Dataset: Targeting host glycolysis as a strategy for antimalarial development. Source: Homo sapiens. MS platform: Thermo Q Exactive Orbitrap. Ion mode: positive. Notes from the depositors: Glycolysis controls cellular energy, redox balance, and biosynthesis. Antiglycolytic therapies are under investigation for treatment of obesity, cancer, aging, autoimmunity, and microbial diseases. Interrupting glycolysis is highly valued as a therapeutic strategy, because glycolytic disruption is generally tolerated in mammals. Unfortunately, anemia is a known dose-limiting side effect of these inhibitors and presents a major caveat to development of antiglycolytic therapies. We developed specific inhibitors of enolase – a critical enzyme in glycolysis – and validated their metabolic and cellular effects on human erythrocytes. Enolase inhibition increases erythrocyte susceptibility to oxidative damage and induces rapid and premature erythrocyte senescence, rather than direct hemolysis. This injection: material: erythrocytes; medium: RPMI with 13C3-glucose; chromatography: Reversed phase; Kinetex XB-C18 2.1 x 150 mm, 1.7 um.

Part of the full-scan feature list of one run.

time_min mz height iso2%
0.85 125.961 3.1e5 -
0.91 100.076 8.3e6 -
0.91 158.961 3.9e6 -
0.91 128.951 2.1e6 -
0.91 186.956 1.3e6 -
0.91 130.967 1.1e6 -
0.91 148.977 1.0e6 -
0.91 99.513 8.7e5 -
0.91 141.959 7.3e5 -
0.91 184.986 6.0e5 -
0.91 135.945 5.9e5 -
0.91 115.965 4.3e5 -
0.91 79.024 4.0e5 -
0.91 161.970 3.5e5 -
0.91 163.940 3.5e5 -
0.91 131.974 3.2e5 -
0.91 143.959 2.9e5 -
0.92 159.969 3.3e5 -
0.93 113.964 1.5e6 -
0.93 83.038 5.5e5 -
0.93 169.977 4.5e5 -
0.93 116.972 3.9e5 -
0.93 139.988 3.6e5 -
0.93 98.513 3.1e5 -
0.94 82.538 8.6e6 -
0.94 101.031 4.5e5 -
0.94 94.546 3.6e5 -
0.94 251.829 3.1e5 -
0.95 110.009 4.5e6 27
0.96 131.118 1.0e7 -
0.96 141.007 2.0e6 40
0.96 70.014 1.7e6 -
0.96 117.991 1.5e6 50
0.96 84.961 1.1e6 -
0.96 159.017 1.1e6 36
0.96 136.001 8.6e5 -
0.96 145.035 6.5e5 -
0.96 97.992 5.1e5 -
0.96 179.991 4.8e5 -
0.96 227.945 4.1e5 -
0.96 137.998 4.0e5 -
0.96 262.913 4.0e5 -
0.96 203.077 3.8e5 -
0.96 208.955 3.3e5 -
0.96 91.046 3.1e5 -
0.96 252.163 3.0e5 -
0.96 146.996 3.0e5 -
0.96 163.045 3.0e5 -
0.97 128.020 2.2e7 15
0.97 151.035 1.8e7 14
0.97 123.041 8.3e6 15
0.97 100.025 8.0e6 16
0.97 71.030 4.7e6 -
0.97 82.015 4.0e6 14
0.97 83.537 3.7e6 -
0.97 125.987 3.2e6 -
0.97 105.004 3.0e6 14
0.97 79.019 3.0e6 -
0.97 129.020 2.8e6 11
0.97 90.527 2.7e6 -
0.97 73.533 2.7e6 -
0.97 152.036 2.2e6 5
0.97 157.084 1.8e6 -
0.97 146.030 1.6e6 15
0.97 118.035 1.6e6 17
0.97 86.994 1.5e6 13
0.97 143.997 1.4e6 -
0.97 111.010 1.1e6 -
0.97 167.013 1.1e6 -
0.97 101.031 9.8e5 -
0.97 231.971 8.1e5 59
0.97 165.007 8.0e5 -
0.97 72.029 7.8e5 -
0.97 71.530 6.7e5 -
0.97 102.971 6.4e5 -
0.97 81.521 5.6e5 -
0.97 156.014 5.0e5 -
0.97 188.023 4.7e5 -
0.97 254.987 3.8e5 -
0.97 74.033 3.8e5 -
0.97 89.524 3.5e5 -
0.97 74.532 3.3e5 -
0.97 112.539 3.1e5 -
0.97 244.947 3.0e5 -
0.97 142.035 3.0e5 -
0.98 82.538 2.5e7 -
0.98 94.046 9.5e6 -
0.98 83.038 3.2e6 -
0.98 242.000 2.4e6 25
0.98 83.040 1.7e6 -
0.98 95.045 1.4e6 -
0.98 141.051 1.4e6 15
0.98 218.984 1.1e6 26
0.98 94.546 1.1e6 -
0.98 124.042 9.9e5 -
0.98 94.547 7.4e5 -
0.98 265.016 6.7e5 30
0.98 91.543 5.7e5 -
0.98 169.046 5.5e5 -
0.98 223.989 5.3e5 27
0.98 200.973 3.6e5 -
0.98 164.067 3.4e5 -
1.00 72.082 4.1e5 -
1.00 85.089 3.1e5 -
1.00 168.445 3.0e5 -
1.01 157.084 2.8e6 -
1.01 147.113 2.2e6 -
1.01 133.097 1.7e6 -
1.01 112.113 1.7e6 -
1.01 116.071 1.6e6 -
1.01 215.223 9.9e5 -
1.01 132.998 5.3e5 -
1.01 171.099 4.6e5 -
1.01 96.922 3.7e5 -
1.01 80.035 3.0e5 -
1.02 203.223 1.2e7 -
1.02 146.165 8.5e6 -
1.02 129.139 3.5e6 -
1.02 130.086 1.1e6 -
1.02 112.896 8.3e5 -
1.02 122.058 7.9e5 -
1.02 271.188 7.2e5 -
1.02 248.871 4.3e5 -
1.02 318.937 3.8e5 -
1.02 268.960 3.7e5 -
1.03 101.004 2.8e6 -
1.03 304.892 9.0e5 -
1.03 204.957 8.6e5 12
1.03 264.845 4.0e5 -
1.03 408.919 3.2e5 -
1.03 232.897 2.9e5 -
1.04 288.918 1.3e6 21
1.04 272.944 1.1e6 15
1.04 88.024 8.1e5 -
1.04 320.866 6.8e5 -
1.04 356.906 6.2e5 20
1.04 424.893 6.2e5 19
1.04 372.880 4.9e5 -
1.04 236.905 3.9e5 -
1.04 340.932 3.8e5 -
1.04 492.881 3.4e5 -
1.05 99.532 5.9e5 -
1.06 122.925 2.4e7 -
1.06 440.868 6.6e5 -
1.07 456.842 4.5e5 -
1.07 508.855 4.1e5 -
1.07 116.977 3.9e5 -
1.07 576.843 3.4e5 -
1.07 524.830 3.2e5 -
1.07 388.854 3.2e5 -
1.08 287.162 6.4e5 -
1.08 430.914 6.3e5 -
1.08 498.901 3.1e5 -
1.09 90.977 6.5e6 -
1.09 189.160 2.8e6 -
1.09 173.058 9.9e5 -
1.09 582.862 7.2e5 -
1.09 362.926 7.1e5 -
1.09 734.811 7.0e5 18
1.09 177.061 5.3e5 -
1.09 650.850 4.8e5 -
1.09 718.838 3.1e5 -
1.11 122.925 3.3e7 15
1.11 258.899 2.2e7 14
1.11 274.873 2.0e7 21
1.11 242.925 1.7e7 7
1.11 190.912 6.7e6 15
1.11 226.951 6.2e6 -
1.11 478.835 6.1e6 22
1.11 394.874 5.9e6 13
1.11 290.847 5.2e6 29
1.11 462.861 5.0e6 14
1.11 206.886 4.4e6 -
1.11 106.951 4.4e6 -
1.11 494.809 4.3e6 32
1.11 326.887 3.5e6 14
1.11 342.861 3.5e6 19
1.11 174.938 3.3e6 -
1.11 378.900 3.1e6 7
1.11 562.797 2.8e6 29
1.11 446.888 2.5e6 7
1.11 158.964 2.4e6 -
1.11 614.810 2.4e6 24
1.11 530.849 2.4e6 14
1.11 630.784 2.4e6 29
1.11 698.771 1.9e6 33
1.11 682.798 1.7e6 20
1.11 310.913 1.7e6 -
1.11 598.836 1.6e6 16
1.11 646.758 1.5e6 -
1.11 714.745 1.4e6 38
1.11 766.759 1.4e6 34
1.11 750.785 1.3e6 24
1.11 782.733 1.2e6 39
1.11 514.875 1.2e6 -
1.11 666.824 1.0e6 -
1.11 834.746 9.7e5 34
1.11 239.162 9.4e5 -
1.11 850.720 8.8e5 45
1.11 730.719 8.1e5 -
1.11 798.707 7.8e5 -
1.11 818.772 6.9e5 28
1.11 193.035 5.8e5 -
1.11 866.694 5.6e5 -
1.11 648.757 5.2e5 -
1.11 580.769 5.1e5 -
1.11 802.799 4.6e5 -
1.11 360.832 4.2e5 -
1.11 594.745 4.1e5 -
1.11 886.760 4.1e5 -
1.11 86.909 3.7e5 -
1.11 800.704 3.7e5 -
1.11 153.100 3.6e5 -
1.11 209.009 3.5e5 -
1.11 444.794 3.4e5 -
1.11 108.949 3.3e5 -
1.11 294.939 3.3e5 -
1.11 278.869 3.2e5 -
1.11 814.681 3.2e5 -
1.12 410.848 6.3e6 20
1.12 426.822 3.6e6 27
1.12 546.823 3.3e6 22
1.12 510.783 1.9e6 -
1.12 358.834 1.5e6 -
1.12 235.057 1.4e6 -
1.12 578.771 1.4e6 -
1.12 208.884 1.0e6 -
1.12 442.796 9.3e5 -
1.12 219.083 7.7e5 -
1.12 512.782 6.5e5 -
1.12 662.732 6.5e5 -
1.12 251.031 6.1e5 -
1.12 526.757 4.2e5 -
1.12 216.015 3.7e5 -
1.12 732.718 3.4e5 -
1.12 387.006 3.4e5 -
1.12 664.730 3.0e5 -
1.13 383.005 9.1e6 16
1.13 367.031 8.1e6 -
1.13 450.992 6.3e6 -
1.13 435.018 4.5e6 -
1.13 398.979 3.8e6 -
1.13 351.057 3.5e6 -
1.13 466.967 3.0e6 -
1.13 518.980 3.0e6 -
1.13 503.006 2.4e6 -
1.13 670.928 2.1e6 -
1.13 317.115 1.6e6 -
1.13 236.080 1.6e6 -
1.13 213.075 1.4e6 -
1.13 197.101 1.2e6 -
1.13 84.912 1.0e6 -
1.13 301.141 9.4e5 -
1.13 255.136 5.1e5 -
1.13 245.079 4.0e5 -
1.14 299.044 8.3e7 9
1.14 315.017 5.9e7 16
1.14 283.070 2.6e7 4
1.14 575.098 7.7e6 -
1.14 543.151 2.2e6 -
1.14 207.014 9.8e5 -
1.14 302.115 9.8e5 -
1.14 265.112 9.6e5 -
1.14 357.249 9.2e5 -
1.14 99.092 7.6e5 -
1.14 198.124 5.5e5 -
1.14 233.078 4.1e5 -
1.14 110.072 3.8e5 -
1.14 122.072 3.7e5 -
1.14 220.106 3.6e5 -
1.15 277.062 5.3e8 9
1.15 261.088 3.7e8 5
1.15 175.119 2.3e7 -
1.15 104.107 2.1e7 -
1.15 537.142 7.8e6 15
1.15 559.124 6.8e6 -
1.15 521.169 4.7e6 -
1.15 413.217 3.6e6 -
1.15 185.032 3.1e6 -
1.15 775.241 3.0e6 34
1.15 759.267 2.9e6 -
1.15 797.222 2.8e6 -
1.15 553.116 2.7e6 -
1.15 819.204 2.2e6 -
1.15 156.077 2.1e6 -
1.15 179.128 2.1e6 -
1.15 813.196 1.4e6 -
1.15 281.055 1.4e6 -
1.15 200.068 1.1e6 -
1.15 69.265 1.1e6 -
1.15 791.215 9.8e5 -
1.15 184.094 8.7e5 -
1.15 157.134 7.9e5 -
1.15 185.128 7.7e5 -
1.15 65.271 7.7e5 -
1.15 394.175 7.1e5 -
1.15 203.150 6.7e5 -
1.15 76.077 4.6e5 -
1.15 158.092 4.6e5 -
1.16 239.106 1.3e9 4
1.16 477.205 2.7e8 8
1.16 515.161 3.6e7 16
1.16 499.186 3.4e7 8
1.16 162.112 2.4e7 -
1.16 715.303 1.9e7 15
1.16 737.285 1.5e7 14
1.16 240.104 7.6e6 -
1.16 753.259 4.8e6 26
1.16 169.058 3.3e6 -
1.16 407.157 2.1e6 -
1.16 371.196 1.2e6 -
1.16 292.017 1.2e6 -
1.16 280.091 1.1e6 -
1.16 296.066 1.1e6 -
1.16 295.026 9.7e5 -
1.16 206.152 8.1e5 -
1.16 221.095 7.4e5 -
1.16 113.964 7.0e5 -
1.16 369.217 6.8e5 -
1.16 293.026 6.2e5 -
1.16 119.299 6.1e5 -
1.16 151.048 5.6e5 -
1.16 155.043 5.4e5 -
1.16 771.221 4.7e5 -
1.16 195.080 4.6e5 -
1.16 297.021 4.4e5 -
1.16 242.099 4.0e5 -
1.16 148.977 3.8e5 -
1.16 171.017 3.7e5 -
1.16 152.032 3.2e5 -
1.16 139.988 3.1e5 -
1.16 735.277 3.0e5 -
1.16 618.235 2.9e5 -
1.17 147.076 9.3e7 1
1.17 130.050 6.6e7 1
1.17 385.175 4.9e7 4
1.17 370.175 1.2e7 -
1.17 146.118 1.1e7 -
1.17 120.066 9.6e6 -
1.17 90.056 9.6e6 -
1.17 133.061 8.2e6 -
1.17 258.110 7.6e6 -
1.17 106.050 6.7e6 -
1.17 371.159 3.9e6 -
1.17 176.103 3.9e6 -
1.17 370.164 3.7e6 -
1.17 76.040 2.8e6 -
1.17 114.067 2.8e6 -
1.17 530.116 2.4e6 -
1.17 101.072 2.1e6 -
1.17 152.038 1.5e6 -
1.17 242.642 1.5e6 -
1.17 158.961 1.3e6 -
1.17 170.033 1.3e6 -
1.17 87.056 1.2e6 -
1.17 414.201 1.0e6 -
1.17 230.113 1.0e6 -
1.17 358.164 1.0e6 -
1.17 88.040 9.5e5 -
1.17 148.074 9.3e5 -
1.17 237.091 7.6e5 -
1.17 136.048 7.4e5 -
1.17 115.087 7.2e5 -
1.17 344.149 7.2e5 -
1.17 535.119 4.4e5 -
1.17 840.316 3.9e5 -
1.17 130.967 3.5e5 -
1.17 229.088 3.1e5 -
1.17 143.082 3.1e5 -
1.18 132.077 2.6e8 -
1.18 133.080 1.3e7 -
1.18 129.066 9.3e6 -
1.18 159.076 3.1e6 -
1.18 133.074 2.7e6 -
1.18 444.161 2.6e6 -
1.18 102.056 2.5e6 -
1.18 441.151 2.3e6 -
1.18 184.073 1.6e6 -
1.18 83.061 1.5e6 -
1.18 86.061 1.2e6 -
1.18 533.125 9.2e5 -
1.18 154.059 8.7e5 -
1.18 279.159 6.8e5 -
1.18 602.220 5.1e5 -
1.18 496.178 4.6e5 -
1.18 356.185 4.5e5 -
1.18 101.060 4.5e5 -
1.18 166.053 4.3e5 -
1.18 115.076 4.2e5 -
1.18 80.050 4.1e5 -
1.18 111.117 4.0e5 -
1.18 113.071 3.7e5 -
1.18 109.102 3.5e5 -
1.18 377.129 3.1e5 -
1.18 127.112 3.0e5 -
1.19 118.087 1.7e8 1
1.19 206.063 3.6e7 -
1.19 203.053 3.4e7 -
1.19 156.042 1.2e7 -
1.19 74.061 7.8e6 -
